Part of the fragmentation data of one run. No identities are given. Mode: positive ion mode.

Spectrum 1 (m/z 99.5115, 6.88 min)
mz_values = { 83.9958,88.0027,97.0097,97.0321,98.0078 };
intensity_values = { 9,30,100,17,23 };

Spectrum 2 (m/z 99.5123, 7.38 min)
mz_values = { 88.0030,88.9999,96.0111,97.0086,98.0069 };
intensity_values = { 56,13,13,100,16 };

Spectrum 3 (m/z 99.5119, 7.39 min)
mz_values = { 88.0033,89.0008,93.0004,97.0087,98.0094 };
intensity_values = { 5,7,3,100,6 };

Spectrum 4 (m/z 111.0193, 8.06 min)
mz_values = { 78.9989,88.0023,88.0217,96.0054,96.0253,97.0092,97.0391,97.0597,98.0065,100.0127,105.9647,106.0138,107.0121,109.0184 };
intensity_values = { 12,60,8,8,3,84,6,5,18,4,5,100,11,30 };

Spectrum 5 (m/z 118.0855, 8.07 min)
mz_values = { 74.9413,76.9331,85.0429,94.9426,104.9368,118.0839 };
intensity_values = { 12,31,11,25,9,100 };

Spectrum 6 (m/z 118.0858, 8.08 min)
mz_values = { 76.9335,118.0859 };
intensity_values = { 27,100 };

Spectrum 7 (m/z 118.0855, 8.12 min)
mz_values = { 117.9567,118.0847,118.2843,118.5200 };
intensity_values = { 9,100,4,6 };

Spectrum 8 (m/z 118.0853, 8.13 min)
mz_values = { 76.9287,97.0076,104.9421,118.0826 };
intensity_values = { 7,11,13,100 };

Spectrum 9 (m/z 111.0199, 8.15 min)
mz_values = { 74.9378,83.0611,88.0030,89.0066,97.0090,98.0072,106.0129,107.0106,108.0118,111.0209 };
intensity_values = { 5,6,27,5,100,12,48,8,3,11 };

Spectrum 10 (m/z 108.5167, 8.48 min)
mz_values = { 97.0075,106.0152 };
intensity_values = { 100,50 };

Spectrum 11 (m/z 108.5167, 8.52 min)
mz_values = { 97.9998,106.0155 };
intensity_values = { 78,100 };

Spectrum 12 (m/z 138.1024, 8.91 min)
mz_values = { 79.0580,95.0599,96.0563,98.0646,111.0578,121.1019,123.0802,138.1044 };
intensity_values = { 9,17,11,8,10,7,6,100 };

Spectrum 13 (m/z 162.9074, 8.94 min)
mz_values = { 110.9529,116.9752,121.0268,121.0774,122.0695,124.0841,127.9775,133.9744,135.9638,145.0955,146.0849,148.0725,151.0608,162.9051 };
intensity_values = { 43,61,65,37,39,100,50,50,41,57,59,70,72,46 };

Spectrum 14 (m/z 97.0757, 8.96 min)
mz_values = { 96.0616,96.9914,97.0745 };
intensity_values = { 13,5,100 };

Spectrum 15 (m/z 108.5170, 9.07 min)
mz_values = { 92.0487,94.0271,97.0112 };
intensity_values = { 93,57,100 };

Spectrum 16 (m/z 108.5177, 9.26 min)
mz_values = { 108.0817 };
intensity_values = { 100 };

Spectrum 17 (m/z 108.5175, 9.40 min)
mz_values = { 108.0811 };
intensity_values = { 100 };

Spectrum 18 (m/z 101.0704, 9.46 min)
mz_values = { 101.0708,101.1054 };
intensity_values = { 100,6 };

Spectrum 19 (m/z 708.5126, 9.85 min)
mz_values = { 251.0508,327.0793,383.1447,439.2089,495.2624,496.2471,551.3232,607.3901,663.4575,664.4692,665.4675,706.1515,706.4853,706.8195 };
intensity_values = { 21,51,28,86,81,15,30,29,98,54,21,100,70,79 };

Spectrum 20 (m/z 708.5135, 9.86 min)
mz_values = { 251.0488,327.0795,439.2025,495.2670,496.2700,551.3326,607.3920,663.4554,664.4579,705.8121,706.1511,706.4840,706.8235,708.5156 };
intensity_values = { 12,23,27,56,22,11,23,100,41,12,35,35,25,14 };

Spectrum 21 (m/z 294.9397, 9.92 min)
mz_values = { 82.9455,90.9752,91.0516,110.0740,111.0982,143.0458,158.9622,191.0859,196.1073,226.9492,254.2996,255.1423,277.0854,293.1415 };
intensity_values = { 6,100,9,7,15,7,31,5,5,8,8,10,8,16 };

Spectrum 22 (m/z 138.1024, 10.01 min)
mz_values = { 82.0697,98.0700,121.0761,122.0697,138.1005 };
intensity_values = { 8,9,11,16,100 };

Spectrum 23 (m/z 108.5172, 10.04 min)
mz_values = { 76.9969,78.0005,86.0062,87.0034,88.0041,90.9432,95.0095,96.0091,97.0086,98.0147,101.1172,105.0133,106.0146,107.0087 };
intensity_values = { 4,11,7,94,30,5,3,100,54,13,5,16,27,4 };

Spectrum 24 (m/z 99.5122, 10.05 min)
mz_values = { 79.9955,87.0028,88.0041,89.0020,90.9456,92.9492,96.0081,97.0090,98.0078 };
intensity_values = { 2,19,24,9,2,2,26,100,21 };

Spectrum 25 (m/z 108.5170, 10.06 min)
mz_values = { 77.9988,86.0079,87.0037,90.9469,95.0111,96.0093,97.0073,99.0109,99.9413,105.0137,106.0136 };
intensity_values = { 9,10,84,4,5,100,6,2,2,21,4 };

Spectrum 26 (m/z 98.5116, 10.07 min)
mz_values = { 74.9400,77.9993,79.0015,86.0062,86.0327,86.9757,87.0042,87.0851,88.0050,88.0210,90.9296,93.9530,96.0095,97.0089 };
intensity_values = { 6,13,6,8,7,6,96,5,24,6,5,7,100,90 };

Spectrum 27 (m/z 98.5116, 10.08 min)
mz_values = { 77.9985,87.0038,88.0038,88.0241,90.9474,95.0119,96.0089,97.0092 };
intensity_values = { 2,84,10,4,4,3,100,26 };

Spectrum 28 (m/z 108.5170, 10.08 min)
mz_values = { 77.9959,86.0065,87.0036,95.0107,96.0089,97.0113,97.0281,98.9529,99.9500,105.0122 };
intensity_values = { 3,13,85,6,100,6,3,3,2,8 };

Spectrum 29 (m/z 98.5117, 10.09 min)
mz_values = { 77.9982,86.0087,87.0038,88.0025,90.9460,95.0105,96.0094,97.0105 };
intensity_values = { 7,6,77,6,3,7,100,10 };

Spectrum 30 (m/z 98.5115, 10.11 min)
mz_values = { 77.9986,86.0071,87.0039,88.0044,90.9466,96.0087,97.0112 };
intensity_values = { 5,3,92,7,4,100,9 };

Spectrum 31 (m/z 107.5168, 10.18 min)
mz_values = { 86.0060,87.0045,88.9320,89.9642,90.9477,93.0226,95.0125,96.0096,97.0072,97.9528,99.9464,104.0131,105.0177 };
intensity_values = { 50,47,7,6,15,8,100,19,13,5,6,18,9 };

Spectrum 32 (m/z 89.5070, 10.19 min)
mz_values = { 77.9984,84.0023,86.0067,87.0037 };
intensity_values = { 4,3,4,100 };

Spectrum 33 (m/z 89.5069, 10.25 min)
mz_values = { 77.9981,86.0065,87.0039 };
intensity_values = { 4,5,100 };

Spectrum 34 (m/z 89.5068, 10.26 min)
mz_values = { 77.9998,86.0045,87.0034 };
intensity_values = { 4,3,100 };

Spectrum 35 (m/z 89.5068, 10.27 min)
mz_values = { 77.9987,86.0061,87.0038 };
intensity_values = { 6,4,100 };

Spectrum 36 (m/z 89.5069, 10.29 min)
mz_values = { 77.9981,86.0060,87.0038 };
intensity_values = { 6,4,100 };

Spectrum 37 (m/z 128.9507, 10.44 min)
mz_values = { 87.9414,88.9511,88.9691,90.9455,101.0576,105.9331,113.9625,118.0348,118.9645,122.9563,126.0450 };
intensity_values = { 50,32,32,100,38,26,30,38,49,28,46 };

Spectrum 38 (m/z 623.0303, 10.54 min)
mz_values = { 210.9177,243.9404,245.9367,246.9182,247.9326,290.9319,331.9529,393.9697,413.9756,475.9862,477.9852,540.0051,558.0130,623.0299 };
intensity_values = { 25,26,89,29,45,25,46,52,28,31,47,59,27,100 };

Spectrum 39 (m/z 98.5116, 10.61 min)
mz_values = { 74.9992,77.9950,86.0051,87.0032,88.0035,88.0221,90.9467,94.0020,95.0100,96.0084,97.0083 };
intensity_values = { 3,3,9,100,3,6,5,3,11,100,4 };

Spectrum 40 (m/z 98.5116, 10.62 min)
mz_values = { 77.9987,81.9388,87.0037,88.0035,90.9493,96.0090,97.0083 };
intensity_values = { 6,3,95,5,7,100,3 };

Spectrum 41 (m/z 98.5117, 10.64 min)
mz_values = { 77.9967,79.0198,82.9947,87.0042,88.0212,88.9521,90.9467,95.0130,96.0090,96.0713,96.1269,97.0093 };
intensity_values = { 2,3,2,98,2,4,8,3,100,3,3,4 };

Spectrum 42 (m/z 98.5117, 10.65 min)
mz_values = { 77.9966,86.0057,87.0041,88.0206,88.9502,90.9486,95.0129,96.0093,97.0085 };
intensity_values = { 2,8,58,3,3,8,3,100,7 };

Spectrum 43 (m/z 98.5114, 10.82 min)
mz_values = { 77.9999,87.0028,90.9542,95.0124,96.0081,97.0048 };
intensity_values = { 9,68,6,9,100,8 };

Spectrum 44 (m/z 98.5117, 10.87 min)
mz_values = { 86.0112,87.0037,90.9468,93.0215,95.0130,96.0078 };
intensity_values = { 12,100,10,6,6,39 };

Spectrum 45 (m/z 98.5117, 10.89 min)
mz_values = { 86.9719,87.0029,88.0068,88.0227,90.9444,96.0081,96.0869 };
intensity_values = { 8,100,7,15,10,57,11 };

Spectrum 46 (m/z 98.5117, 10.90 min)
mz_values = { 77.9995,86.0042,87.0029,90.9490,96.0077 };
intensity_values = { 5,6,100,8,78 };

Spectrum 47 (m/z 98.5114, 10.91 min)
mz_values = { 81.0698,84.9598,86.0064,87.0035,90.9453,95.0111,96.0083 };
intensity_values = { 12,8,10,100,9,20,92 };

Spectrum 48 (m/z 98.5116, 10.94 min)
mz_values = { 87.0043,88.0048,90.9482,95.0123,96.0078,97.0067 };
intensity_values = { 100,10,6,15,75,23 };

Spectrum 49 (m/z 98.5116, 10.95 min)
mz_values = { 86.0041,87.0042,90.0105,96.0097 };
intensity_values = { 7,100,8,53 };

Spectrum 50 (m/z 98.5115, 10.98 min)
mz_values = { 78.0027,86.0074,87.0047,90.9451,96.0083 };
intensity_values = { 9,10,43,4,100 };

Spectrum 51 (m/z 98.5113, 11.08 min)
mz_values = { 87.0031,88.0055,96.0077,97.0105 };
intensity_values = { 78,14,100,10 };

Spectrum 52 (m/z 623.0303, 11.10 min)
mz_values = { 212.9153,227.9232,243.9386,245.9371,246.9227,267.9417,331.9563,393.9690,413.9740,455.9796,477.9868,540.0038,558.0219,623.0298 };
intensity_values = { 31,29,31,91,54,41,40,50,41,25,35,67,32,100 };

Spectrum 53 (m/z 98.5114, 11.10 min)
mz_values = { 80.9737,86.0085,87.0037,87.0971,88.0043,88.0200,88.9490,89.9693,90.9493,96.0088,97.0100 };
intensity_values = { 7,16,46,12,17,16,8,10,19,100,15 };

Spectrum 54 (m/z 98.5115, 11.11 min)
mz_values = { 78.0002,87.0036,88.0051,88.0260,88.0802,95.0113,96.0087,97.0075 };
intensity_values = { 11,98,10,14,5,8,100,7 };

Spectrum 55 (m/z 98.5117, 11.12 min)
mz_values = { 86.0059,87.0038,88.0030,89.9386,90.9454,91.9440,96.0092 };
intensity_values = { 10,100,13,8,6,6,63 };

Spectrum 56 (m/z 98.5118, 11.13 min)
mz_values = { 77.9970,86.0032,86.9070,87.0041,87.1096,90.9461,96.0097,97.0071 };
intensity_values = { 3,9,3,65,4,15,100,8 };

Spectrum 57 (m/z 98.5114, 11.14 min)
mz_values = { 77.9965,87.0036,88.9532,90.9486,95.0101,96.0092,97.0100 };
intensity_values = { 9,87,6,13,9,100,7 };

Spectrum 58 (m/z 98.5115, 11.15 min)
mz_values = { 87.0029,95.0109,96.0083,96.9968 };
intensity_values = { 100,12,80,10 };

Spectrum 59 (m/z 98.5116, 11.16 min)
mz_values = { 77.9981,86.0053,87.0043,90.9463,96.0092 };
intensity_values = { 11,14,86,9,100 };

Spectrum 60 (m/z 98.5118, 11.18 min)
mz_values = { 86.0181,87.0039,90.9464,96.0075 };
intensity_values = { 11,100,8,68 };

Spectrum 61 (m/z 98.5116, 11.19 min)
mz_values = { 87.0040,88.0046,95.0104,95.9586,96.0092,97.0108 };
intensity_values = { 64,11,9,3,100,23 };

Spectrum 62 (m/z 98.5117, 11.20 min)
mz_values = { 77.9981,79.9846,86.0047,87.0029,96.0086,96.1340 };
intensity_values = { 17,7,3,100,43,2 };

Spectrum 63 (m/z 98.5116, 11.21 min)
mz_values = { 77.9979,86.0070,87.0039,87.0236,96.0091,96.0637,96.1329,97.0102 };
intensity_values = { 8,4,38,6,100,2,2,4 };

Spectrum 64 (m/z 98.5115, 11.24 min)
mz_values = { 87.0039,90.9347,90.9491,95.0140,96.0093,97.0086 };
intensity_values = { 100,5,7,15,84,12 };

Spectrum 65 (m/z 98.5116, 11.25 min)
mz_values = { 87.0040,90.9472,95.0100,96.0077 };
intensity_values = { 60,4,10,100 };

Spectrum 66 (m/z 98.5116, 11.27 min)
mz_values = { 77.9967,83.0496,86.0078,87.0049,90.9488,95.0126,96.0089,96.0951,96.1332,97.0055 };
intensity_values = { 8,6,3,76,13,12,100,3,2,7 };

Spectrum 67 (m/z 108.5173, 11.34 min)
mz_values = { 77.9964,86.0061,87.0028,88.0043,90.9009,95.0087,95.9440,96.0089,97.0243,97.9805,98.0168,99.0122,100.9473,105.0141 };
intensity_values = { 7,24,86,8,5,14,3,100,3,4,5,7,3,18 };

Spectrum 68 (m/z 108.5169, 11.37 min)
mz_values = { 77.9996,86.0064,87.0039,87.0744,89.9979,96.0085,97.0084,99.0072,99.9518,104.0167,105.0137 };
intensity_values = { 3,18,97,5,3,100,3,2,3,7,11 };

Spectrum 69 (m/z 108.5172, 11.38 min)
mz_values = { 77.9975,81.0338,82.9957,86.0017,87.0048,87.0742,90.9047,95.0124,96.0078,96.0662,97.0127,99.0167,105.0153,106.0153 };
intensity_values = { 4,4,4,8,85,4,4,13,100,4,10,4,10,12 };

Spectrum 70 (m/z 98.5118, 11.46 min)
mz_values = { 74.9381,78.0009,86.0057,87.0053,88.0017,94.1307,96.0099,97.0075 };
intensity_values = { 5,15,9,54,6,5,100,7 };

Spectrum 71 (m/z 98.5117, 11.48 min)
mz_values = { 77.9952,86.0064,87.0052,90.9309,90.9469,95.0088,96.0090,97.0082 };
intensity_values = { 9,6,100,9,6,12,91,15 };

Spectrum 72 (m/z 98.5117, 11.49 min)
mz_values = { 77.9967,82.9964,87.0037,90.9468,95.0109,96.0084 };
intensity_values = { 5,5,100,11,5,100 };

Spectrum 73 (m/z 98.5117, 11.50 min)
mz_values = { 74.9407,77.9967,81.9589,87.0040,88.0049,90.9433,96.0088,97.0088 };
intensity_values = { 6,8,5,100,15,7,43,7 };

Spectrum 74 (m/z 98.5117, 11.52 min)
mz_values = { 77.9970,86.0047,87.0039,90.9393,96.0087,96.9833,97.0093 };
intensity_values = { 8,8,81,7,100,7,19 };

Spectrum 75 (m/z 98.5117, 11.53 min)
mz_values = { 77.9979,87.0026,88.0029,95.0091,96.0090,97.0103 };
intensity_values = { 15,100,9,6,72,17 };

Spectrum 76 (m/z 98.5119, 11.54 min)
mz_values = { 74.9362,86.0097,87.0046,88.0054,89.9412,96.0086,97.0102 };
intensity_values = { 8,11,88,7,6,100,16 };

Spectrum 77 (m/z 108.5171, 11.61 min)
mz_values = { 77.9977,80.0477,85.0065,86.0080,87.0035,90.9469,94.0115,95.0101,96.0092,97.0091,98.0141,100.1143,104.0153,105.0141 };
intensity_values = { 8,4,6,15,75,4,7,14,100,11,5,2,5,16 };

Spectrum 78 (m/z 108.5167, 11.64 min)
mz_values = { 77.9987,87.0038,88.0026,95.0115,96.0092,97.0097,98.0135,104.0148,105.0146,106.0087 };
intensity_values = { 8,86,6,17,100,23,7,7,40,8 };

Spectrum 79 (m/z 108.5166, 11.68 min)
mz_values = { 77.9924,82.9962,87.0028,88.0069,90.9403,96.0091,105.0163 };
intensity_values = { 5,9,100,11,6,87,9 };

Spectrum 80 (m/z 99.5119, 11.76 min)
mz_values = { 82.0644,86.9999,88.0044,96.0047,96.1281,97.0078 };
intensity_values = { 11,15,33,39,5,100 };

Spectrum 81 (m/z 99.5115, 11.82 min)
mz_values = { 78.9979,87.0053,88.0047,88.0213,96.0108,97.0089,97.0594 };
intensity_values = { 7,7,15,10,13,100,4 };

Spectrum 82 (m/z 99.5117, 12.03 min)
mz_values = { 78.9840,78.9984,84.9456,87.0057,88.0048,89.0019,91.9632,94.9428,97.0096,98.0111 };
intensity_values = { 3,7,5,5,21,11,3,3,100,8 };

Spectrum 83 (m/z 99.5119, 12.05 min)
mz_values = { 74.9361,88.0033,89.0024,96.0075,97.0098,97.1246,98.0073 };
intensity_values = { 3,27,4,3,100,3,25 };

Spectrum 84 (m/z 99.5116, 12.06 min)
mz_values = { 74.9367,79.9972,83.9955,86.9358,87.0043,88.0034,89.0037,90.9439,92.9496,96.0112,97.0090,98.0075 };
intensity_values = { 3,4,3,4,5,24,17,3,2,3,100,19 };

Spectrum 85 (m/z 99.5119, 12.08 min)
mz_values = { 79.9982,88.0030,89.0007,92.9471,93.9574,96.0084,97.0092,98.0076 };
intensity_values = { 4,31,8,4,3,7,100,23 };

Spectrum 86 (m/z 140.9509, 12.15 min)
mz_values = { 82.0265,85.0305,90.9484,96.9735,99.9336,100.9269,113.0731,115.9666,118.9428,118.9652,120.9515,126.9710,137.9657,140.9522 };
intensity_values = { 12,10,11,25,6,10,9,12,10,21,9,8,9,100 };

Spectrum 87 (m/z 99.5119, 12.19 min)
mz_values = { 87.0042,88.0045,96.0067,97.0098 };
intensity_values = { 11,23,10,100 };

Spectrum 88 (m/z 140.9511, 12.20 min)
mz_values = { 82.0251,107.9568,113.9646,115.9614,116.9715,118.9381,119.0100,120.9594,126.9712,128.0136,131.9473,131.9743,139.0228,140.9511 };
intensity_values = { 28,11,11,16,8,5,23,8,15,10,12,8,11,100 };

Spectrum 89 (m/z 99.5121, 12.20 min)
mz_values = { 87.0014,88.0045,92.9425,96.0083,97.0104,98.0086 };
intensity_values = { 13,32,12,13,100,9 };

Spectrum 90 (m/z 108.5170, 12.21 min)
mz_values = { 79.9825,87.0029,89.0082,95.0084,96.0096,97.0016,98.0123,105.0083,106.0124,107.0075 };
intensity_values = { 20,61,20,17,100,19,33,21,28,12 };

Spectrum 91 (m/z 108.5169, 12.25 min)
mz_values = { 78.9992,86.0067,87.0042,90.9460,93.0073,95.0126,96.0086,96.9956,97.0085,106.0013 };
intensity_values = { 6,11,100,8,9,10,70,8,9,8 };

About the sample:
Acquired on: maXis 4G
Run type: blank
Data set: AMG Bloom Attack
Tags: bacteria, cultures, bloom
